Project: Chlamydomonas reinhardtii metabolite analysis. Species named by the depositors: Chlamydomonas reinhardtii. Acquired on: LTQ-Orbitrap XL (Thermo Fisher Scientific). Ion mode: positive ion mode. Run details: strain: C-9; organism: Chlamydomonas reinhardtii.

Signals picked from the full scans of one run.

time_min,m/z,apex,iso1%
15.18,315.8998,3.3e4,-
15.18,291.9594,3.2e4,-
15.23,278.8807,2.1e5,-
15.23,178.0086,1.5e5,-
15.23,889.3722,6.2e4,84
15.23,261.9699,5.2e4,-
15.23,351.8971,4.3e4,-
15.23,232.1291,4.1e4,-
15.23,335.9232,3.6e4,-
15.34,488.1973,8.3e4,-
15.34,1120.7293,8.2e4,-
15.34,235.1749,7.1e4,-
15.34,235.1850,6.5e4,18
15.34,325.0430,5.8e4,-
15.34,414.8134,4.3e4,-
15.34,526.1531,3.8e4,-
15.39,203.1026,1.6e5,7
15.39,510.1791,6.9e4,-
15.39,900.3636,3.9e4,102
15.39,376.8576,3.5e4,-
15.44,384.1499,5.5e4,-
15.44,406.1317,5.0e4,-
15.50,235.1857,7.5e4,14
15.50,384.8239,7.4e4,-
15.50,874.3775,4.2e4,74
15.50,552.7889,4.0e4,-
15.50,422.1058,3.5e4,-
15.50,378.0459,3.2e4,-
15.55,400.8400,9.6e4,-
15.55,294.8967,6.5e4,-
15.55,407.2134,3.8e4,-
15.55,189.0523,3.2e4,-
15.60,191.1026,2.1e5,6
15.60,226.9094,8.7e4,-
15.60,1147.7573,4.5e4,-
15.60,362.0858,4.4e4,-
15.66,316.8786,1.7e5,-
15.66,462.8614,8.0e4,-
15.66,398.8394,4.4e4,-
15.66,530.8489,3.5e4,-
15.66,346.8681,3.4e4,-
15.71,310.9127,1.6e5,-
15.71,232.9174,1.3e5,-
15.71,240.9248,1.2e5,-
15.71,300.8626,1.0e5,-
15.71,300.9047,1.0e5,-
15.71,384.8660,8.0e4,-
15.71,468.8274,7.5e4,-
15.71,368.8501,7.3e4,-
15.71,881.8868,7.2e4,-
15.71,278.9228,6.7e4,-
15.71,452.8534,6.0e4,-
15.71,183.9746,5.9e4,-
15.71,362.9262,5.6e4,-
15.71,514.8749,3.4e4,-
15.71,330.8941,3.3e4,-
15.77,210.9354,1.5e5,-
15.77,378.9001,1.2e5,-
15.77,446.8875,6.3e4,-
15.77,870.3945,5.1e4,-
15.77,729.2395,4.6e4,53
15.77,368.8921,4.5e4,-
15.77,274.1396,4.3e4,-
15.77,520.8409,4.3e4,-
15.77,536.8148,4.0e4,-
15.77,892.8777,3.7e4,-
15.77,430.9135,3.5e4,-
15.82,218.1135,1.6e5,-
15.82,230.1135,1.2e5,-
15.82,352.8760,4.4e4,-
15.82,284.8887,4.2e4,-
15.82,436.8375,4.1e4,-
15.82,180.0866,3.6e4,-
15.82,882.3880,3.5e4,-
15.87,262.1760,6.2e4,-
15.87,860.4061,4.2e4,-
15.87,378.0435,3.7e4,-
15.92,262.9068,1.6e5,-
15.92,1222.6703,9.7e4,-
15.92,1146.7539,6.3e4,-
15.92,266.0746,6.2e4,-
15.98,277.1029,1.8e5,-
15.98,1223.0043,6.9e4,-
15.98,194.1023,6.4e4,-
15.98,410.1590,4.7e4,-
15.98,187.0713,3.9e4,-
15.98,230.9431,3.7e4,-
16.03,1103.7024,8.8e4,-
16.03,1186.6225,7.3e4,-
16.03,206.1023,5.7e4,-
16.03,1579.5088,5.4e4,233
16.03,1180.6265,4.8e4,-
16.03,1609.8035,4.6e4,-
16.03,1607.1641,4.4e4,32
16.03,541.6151,4.4e4,-
16.03,1627.4736,3.4e4,-
16.03,1593.8100,3.4e4,279
16.08,1581.1565,2.1e5,263
16.08,1573.8327,2.0e5,268
16.08,1181.1278,1.9e5,74
